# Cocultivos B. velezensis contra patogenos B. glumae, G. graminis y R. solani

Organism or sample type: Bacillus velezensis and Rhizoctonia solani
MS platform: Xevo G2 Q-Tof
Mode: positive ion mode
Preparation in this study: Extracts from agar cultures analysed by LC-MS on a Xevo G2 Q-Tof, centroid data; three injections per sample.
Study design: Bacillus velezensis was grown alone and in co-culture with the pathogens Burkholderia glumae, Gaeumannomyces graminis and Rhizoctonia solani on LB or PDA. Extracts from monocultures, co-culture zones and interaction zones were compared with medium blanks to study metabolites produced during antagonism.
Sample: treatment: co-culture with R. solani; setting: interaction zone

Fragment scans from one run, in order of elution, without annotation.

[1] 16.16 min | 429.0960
strong (>30%): 73.0502 147.0697 149.0492 215.0717 341.0236
medium (5-30%): 207.0416 214.0746 227.0726 324.9902 325.9950

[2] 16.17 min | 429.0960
strong (>30%): 73.0488 147.0684 149.0492 207.0367 215.0751 324.9989 326.9951
medium (5-30%): 213.0749 341.0266 343.0270

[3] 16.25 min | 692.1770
strong (>30%): 692.1700
medium (5-30%): 493.2721 527.2622
weak (<5%): 108.0841 481.2720 634.3338 650.3724 651.3702

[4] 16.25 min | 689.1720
strong (>30%): 689.1703
weak (<5%): 632.3373 633.3398 648.3719

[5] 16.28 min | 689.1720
strong (>30%): 689.1703
weak (<5%): 632.3372 633.3419 634.3402 648.3777 649.3743 650.3681

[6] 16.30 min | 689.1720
strong (>30%): 689.1695
weak (<5%): 632.3394 633.3441 634.3400 635.3475 648.3734 649.3732 650.3696

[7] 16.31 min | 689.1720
strong (>30%): 689.1729
medium (5-30%): 632.3394
weak (<5%): 344.0216 616.3000 633.3376 634.3409 635.3373 648.3734 649.3690

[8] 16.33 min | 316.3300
strong (>30%): 88.0789 106.0898 316.3263
medium (5-30%): 70.0697 84.0791 85.1040 146.0919 297.3085 298.3155 299.3172

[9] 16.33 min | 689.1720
strong (>30%): 689.1713
weak (<5%): 514.3495 616.3160 632.3460 633.3454 634.3488 648.3640 649.3596 649.3843 649.3965

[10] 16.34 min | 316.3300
strong (>30%): 88.0797 106.0898 316.3269
medium (5-30%): 70.0675 71.0862 85.1050 100.0795 102.0936 213.1210 299.3257

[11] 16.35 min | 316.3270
strong (>30%): 88.0802 106.0906 316.3268
medium (5-30%): 67.0589 70.0737 151.0937 179.1646 238.1123 272.3235 298.3153

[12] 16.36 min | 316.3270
strong (>30%): 70.0691 88.0797 106.0903 316.3225
medium (5-30%): 85.1048 88.0683 91.0568 102.0953 298.3043 298.3281

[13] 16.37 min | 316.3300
strong (>30%): 88.0804 106.0910 316.3254
medium (5-30%): 71.0860 89.0816 102.0977 106.0675 183.0136
weak (<5%): 99.9763 123.1166

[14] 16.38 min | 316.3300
strong (>30%): 88.0781 106.0896
medium (5-30%): 70.0671 85.1071 89.0801 91.0553 102.0947 236.1141 242.0879 299.3316

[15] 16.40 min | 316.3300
strong (>30%): 70.0689 88.0790 106.0899
medium (5-30%): 71.0834 85.1055 91.0561 97.1024 255.2494 298.3230 299.3213

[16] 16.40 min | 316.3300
strong (>30%): 88.0801 106.0907 316.3269
medium (5-30%): 70.0713 71.0945 85.1028 89.0822 102.0977 107.0724 298.3174

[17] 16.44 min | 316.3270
strong (>30%): 88.0782 106.0900 316.3272
medium (5-30%): 70.0677 85.1079 89.0783 102.0940 213.1175 256.2750 298.3217

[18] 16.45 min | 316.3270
strong (>30%): 70.0685 88.0789 106.0894 316.3290
medium (5-30%): 71.0897 85.1059 102.0956 298.3090
weak (<5%): 237.1263 254.2931

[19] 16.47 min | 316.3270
strong (>30%): 70.0669 88.0788 106.0901 316.3259
medium (5-30%): 71.0897 85.1031 86.0679 102.0892 106.0646 134.0802

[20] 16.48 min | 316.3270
strong (>30%): 88.0779 106.0888 316.3271
medium (5-30%): 70.0698 102.0965 107.0877 223.0972 278.1478 298.3127
weak (<5%): 71.0927

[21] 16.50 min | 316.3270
strong (>30%): 88.0792 106.0901 316.3302
medium (5-30%): 64.9306 70.0676 85.1042 89.0803 102.0956 272.3002 298.3184

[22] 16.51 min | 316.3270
strong (>30%): 88.0788 106.0900 316.3282
medium (5-30%): 70.0684 85.1074 89.0830 102.0958 275.3080 298.3126 299.3267

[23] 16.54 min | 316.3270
strong (>30%): 88.0792 106.0895 316.3236
medium (5-30%): 70.0699 102.0951 213.1224 272.3059 298.3137
weak (<5%): 81.0699 99.1040

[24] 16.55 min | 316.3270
strong (>30%): 70.0672 88.0794 106.0915 298.3223 316.3287
medium (5-30%): 102.0907 213.1228 272.3043 273.2983 299.3258

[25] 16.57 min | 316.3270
strong (>30%): 88.0798 102.0946 106.0896 316.3247
medium (5-30%): 70.0681 71.0856 85.1037 298.3180
weak (<5%): 212.1173 300.2889

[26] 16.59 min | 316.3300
strong (>30%): 88.0790 106.0901
medium (5-30%): 70.0648 70.0723 102.0952 198.0927 252.2682 254.2900 262.1147 298.3200

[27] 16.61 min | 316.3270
strong (>30%): 70.0669 88.0784 106.0888 298.3143 316.3263
medium (5-30%): 85.1043 102.0936 235.0988 236.1195 272.2986

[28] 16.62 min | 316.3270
strong (>30%): 88.0786 102.0938 106.0902 298.3195 316.3289
medium (5-30%): 70.0682 71.0899 85.1025 89.0823 272.3005

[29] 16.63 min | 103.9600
strong (>30%): 65.0433 77.0428 92.0552 93.0619
medium (5-30%): 66.0489 67.0580 79.0564 91.0453

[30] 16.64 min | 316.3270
strong (>30%): 88.0787 106.0897 316.3272
medium (5-30%): 70.0683 71.0869 102.0934 107.0937 272.2990 298.3128
weak (<5%): 103.0968

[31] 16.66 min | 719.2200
strong (>30%): 719.2187
weak (<5%): 108.0779 229.1866 239.0784 324.1787 547.3231 581.3081 618.3475 630.4613 707.4955

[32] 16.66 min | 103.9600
strong (>30%): 65.0422 77.0403 78.0366 92.0523 93.0604
medium (5-30%): 65.0509 67.0414 67.0600 80.0467 81.0778

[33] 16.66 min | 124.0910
strong (>30%): 124.0899
medium (5-30%): 66.0337 81.0618 83.0648 96.9887 107.0643

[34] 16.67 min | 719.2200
strong (>30%): 719.2184
weak (<5%): 237.0880 239.0809 254.2462 288.0480 299.0906

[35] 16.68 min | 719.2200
strong (>30%): 719.2191
weak (<5%): 169.0465 214.0122 215.1721 219.0696 237.0909 272.3102 484.3870 636.3076

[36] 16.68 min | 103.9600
strong (>30%): 65.0422 92.0527 93.0595
medium (5-30%): 66.0458 67.0446 77.0420 78.0418 79.0565 80.0525 91.0450

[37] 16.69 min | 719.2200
strong (>30%): 719.2195
weak (<5%): 199.1920 238.0806 239.0851 240.0778 470.3069

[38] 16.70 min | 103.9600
strong (>30%): 65.0423 77.0424 92.0530 93.0608
medium (5-30%): 64.0321 66.0483 67.0471 79.0585 80.0540

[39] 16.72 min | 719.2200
strong (>30%): 719.2181
weak (<5%): 237.0846 285.2104 357.1572 414.1965 706.6488

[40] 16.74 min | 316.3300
strong (>30%): 88.0799 106.0901 316.3290
medium (5-30%): 70.0685 85.1076 102.0956 298.3193 299.3147
weak (<5%): 71.0888 107.0916

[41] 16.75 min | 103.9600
strong (>30%): 65.0407 92.0547 93.0620
medium (5-30%): 65.0053 67.0598 77.0414 78.0356 80.8706 91.0412 92.0451

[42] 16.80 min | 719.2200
strong (>30%): 719.2191
weak (<5%): 237.0904 265.0984 357.1473 385.1936 386.1867 426.3554 493.5644 634.8391 675.1310

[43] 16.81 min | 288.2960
strong (>30%): 70.0691 88.0794 106.0889 288.2959
medium (5-30%): 57.0759 102.0945 106.1150 130.0870 244.2872 270.2784

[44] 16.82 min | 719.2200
strong (>30%): 719.2161
weak (<5%): 165.0715 238.0749 357.1547 385.1817 388.2022 473.8101 475.8371 581.3030 640.0601
